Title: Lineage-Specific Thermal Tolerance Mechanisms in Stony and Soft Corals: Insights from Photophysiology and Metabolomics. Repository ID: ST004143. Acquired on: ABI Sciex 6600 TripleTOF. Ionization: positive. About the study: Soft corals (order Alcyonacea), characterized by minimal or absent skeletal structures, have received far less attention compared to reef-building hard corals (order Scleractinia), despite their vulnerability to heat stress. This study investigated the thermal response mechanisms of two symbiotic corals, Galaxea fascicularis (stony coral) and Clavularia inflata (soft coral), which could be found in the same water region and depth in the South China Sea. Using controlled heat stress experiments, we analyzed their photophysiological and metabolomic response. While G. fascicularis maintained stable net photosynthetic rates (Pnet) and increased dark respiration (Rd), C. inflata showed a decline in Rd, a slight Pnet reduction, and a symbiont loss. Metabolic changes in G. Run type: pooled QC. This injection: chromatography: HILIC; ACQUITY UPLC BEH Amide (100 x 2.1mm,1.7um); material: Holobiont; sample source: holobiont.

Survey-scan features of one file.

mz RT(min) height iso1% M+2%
434.340 3.45 3.8e6 - -
286.176 3.47 2.8e6 - -
305.318 3.47 1.6e6 45 -
233.113 3.47 1.4e6 - -
160.108 3.47 1.0e6 - -
420.324 3.47 9.6e5 - -
140.034 3.49 7.5e6 - -
182.045 3.49 7.4e6 11 -
455.189 3.49 7.4e6 17 -
254.100 3.49 5.8e6 - -
154.014 3.49 5.0e6 - -
250.080 3.49 4.0e6 - -
185.045 3.49 3.5e6 - -
168.124 3.49 3.5e6 - -
266.064 3.49 2.9e6 - -
222.074 3.49 2.9e6 - -
244.082 3.49 2.5e6 - -
358.098 3.49 2.4e6 21 -
314.108 3.49 2.1e6 21 -
412.106 3.49 2.0e6 27 -
122.024 3.49 1.9e6 - -
259.081 3.49 1.9e6 - -
192.105 3.49 1.7e6 - -
352.098 3.49 1.6e6 - -
314.064 3.49 1.6e6 - -
357.114 3.49 1.6e6 - -
330.116 3.49 1.5e6 - -
199.060 3.49 1.5e6 - -
228.098 3.49 1.4e6 - -
266.054 3.49 1.4e6 - -
171.029 3.49 1.4e6 - -
382.281 3.49 1.3e6 - -
213.076 3.49 1.2e6 - -
157.050 3.49 1.0e6 - -
387.108 3.49 1.0e6 - -
467.225 3.50 5.2e6 26 -
339.104 3.50 2.1e6 25 -
136.003 3.50 1.4e6 - -
392.138 3.50 1.2e6 - -
152.071 3.52 2.6e6 - -
584.209 3.52 2.0e6 39 -
216.079 3.52 1.0e6 - -
307.224 3.54 4.3e6 14 -
452.808 3.54 2.4e6 52 -
84.045 3.54 1.4e6 - -
677.373 3.54 1.4e6 - -
482.347 3.54 1.1e6 36 -
102.055 3.54 1.1e6 - -
697.341 3.55 4.5e6 40 -
351.253 3.55 3.0e6 - -
294.229 3.55 2.5e6 - -
220.012 3.55 2.4e6 - -
235.990 3.55 2.0e6 - -
261.039 3.55 1.5e6 - -
247.093 3.55 1.4e6 - -
695.325 3.55 1.4e6 - -
238.023 3.55 1.1e6 - -
334.995 3.55 1.0e6 - -
124.039 3.56 1.4e7 7 -
404.166 3.56 3.6e6 21 -
666.456 3.56 3.0e6 71 -
116.107 3.58 4.9e6 - -
246.097 3.58 2.5e6 - -
214.071 3.58 1.3e6 - -
142.098 3.60 2.2e6 - -
360.274 3.60 1.4e6 - -
471.416 3.60 1.2e6 - -
160.108 3.61 1.5e7 - -
382.281 3.61 8.1e6 20 -
180.150 3.61 2.3e6 - -
101.060 3.61 1.3e6 - -
170.048 3.61 1.1e6 - -
415.171 3.62 1.4e7 20 -
540.219 3.62 1.4e7 27 -
383.145 3.62 1.2e7 17 -
397.161 3.62 7.8e6 22 -
429.187 3.62 7.6e6 - -
554.235 3.62 6.5e6 27 -
384.177 3.62 5.2e6 - -
297.185 3.62 4.4e6 - -
457.400 3.62 4.3e6 28 -
672.262 3.62 3.4e6 - -
797.309 3.62 2.9e6 - -
686.277 3.62 2.9e6 - -
400.171 3.62 2.8e6 - -
811.324 3.62 2.7e6 - -
570.193 3.62 2.4e6 35 -
337.103 3.62 2.4e6 - -
351.119 3.62 2.3e6 - -
290.123 3.62 2.2e6 - -
535.204 3.62 2.0e6 - -
258.097 3.62 2.0e6 - -
633.241 3.62 1.9e6 - -
349.237 3.62 1.8e6 - -
424.172 3.62 1.6e6 - -
437.153 3.62 1.5e6 - -
674.268 3.62 1.4e6 - -
654.251 3.62 1.3e6 - -
635.256 3.62 1.3e6 - -
550.223 3.62 1.2e6 - -
509.196 3.62 1.2e6 - -
660.252 3.62 1.2e6 - -
658.246 3.62 1.1e6 - -
464.166 3.62 1.1e6 - -
525.219 3.62 1.1e6 - -
353.134 3.62 1.1e6 - -
392.145 3.62 1.1e6 - -
410.156 3.62 1.0e6 - -
433.182 3.63 3.7e6 - -
432.198 3.63 2.2e6 - -
423.138 3.63 2.2e6 - -
447.197 3.63 2.1e6 - -
697.341 3.63 1.6e6 - -
414.187 3.63 1.4e6 - -
446.214 3.63 1.2e6 - -
275.124 3.63 1.0e6 - -
566.382 3.64 1.0e7 34 -
594.364 3.64 1.7e6 - -
205.082 3.64 1.3e6 - -
258.145 3.65 5.3e6 - -
425.374 3.65 4.4e6 - -
525.375 3.65 2.8e6 - -
465.366 3.65 1.9e6 - -
199.071 3.65 1.8e6 - -
303.119 3.65 1.5e6 - -
241.119 3.65 1.2e6 - -
135.015 3.65 1.1e6 - -
407.363 3.65 1.0e6 - -
351.287 3.66 3.0e6 - -
552.366 3.66 2.7e6 - -
182.081 3.66 1.3e6 - -
453.209 3.67 1.1e7 25 -
441.369 3.67 2.2e6 - -
183.076 3.67 9.5e5 - -
429.369 3.68 1.4e7 27 -
176.128 3.68 3.9e6 - -
411.358 3.68 9.8e5 - -
215.053 3.70 7.2e6 7 -
538.351 3.70 2.4e6 - -
464.358 3.70 2.1e6 - -
218.118 3.70 1.2e6 - -
209.084 3.70 1.0e6 - -
260.186 3.71 1.2e7 16 -
212.176 3.71 3.7e6 12 -
160.037 3.71 2.6e6 - -
196.108 3.71 1.4e6 - -
397.343 3.72 3.8e6 - -
94.065 3.72 2.6e6 - -
497.344 3.72 2.3e6 52 -
242.150 3.72 2.2e6 - -
252.134 3.72 1.9e6 - -
158.129 3.72 1.9e6 - -
437.335 3.72 1.6e6 - -
184.119 3.72 1.2e6 - -
172.097 3.73 1.2e7 8 -
455.177 3.73 4.0e6 21 -
190.122 3.73 1.9e6 - -
215.139 3.73 1.8e6 - -
207.149 3.73 1.5e6 - -
368.193 3.73 1.3e6 - -
232.142 3.75 4.1e6 - -
190.108 3.75 4.0e6 - -
337.094 3.75 3.9e6 15 -
214.119 3.75 2.0e6 - -
253.127 3.75 1.2e6 - -
291.070 3.75 1.1e6 - -
687.249 3.75 1.1e6 - -
171.113 3.75 1.0e6 - -
401.337 3.76 8.3e6 23 -
247.167 3.76 2.0e6 - -
262.092 3.77 7.1e6 11 -
137.046 3.77 3.0e6 - -
154.050 3.77 1.6e6 - -
162.058 3.78 2.7e6 - -
402.285 3.78 1.5e6 - -
344.083 3.78 1.1e6 - -
84.081 3.79 8.1e6 6 -
162.113 3.79 5.4e6 - -
467.160 3.79 1.7e6 - -
388.219 3.79 1.3e6 - -
439.194 3.81 3.4e6 - -
152.057 3.81 2.1e6 - -
428.264 3.81 1.1e6 - -
304.132 3.82 9.0e6 13 -
98.975 3.82 7.8e6 - -
100.112 3.82 4.6e6 8 -
436.327 3.82 3.4e6 - -
182.115 3.82 1.3e6 - -
204.102 3.82 1.1e6 - -
140.082 3.83 1.1e7 6 -
170.140 3.83 3.0e6 - -
168.077 3.83 1.5e6 - -
143.129 3.83 1.1e6 - -
158.118 3.84 3.4e6 - -
407.716 3.84 1.0e6 - -
184.064 3.85 7.6e6 - -
114.091 3.85 1.4e6 - -
175.110 3.86 4.7e6 - -
256.103 3.86 3.3e6 - -
272.080 3.86 3.1e6 - -
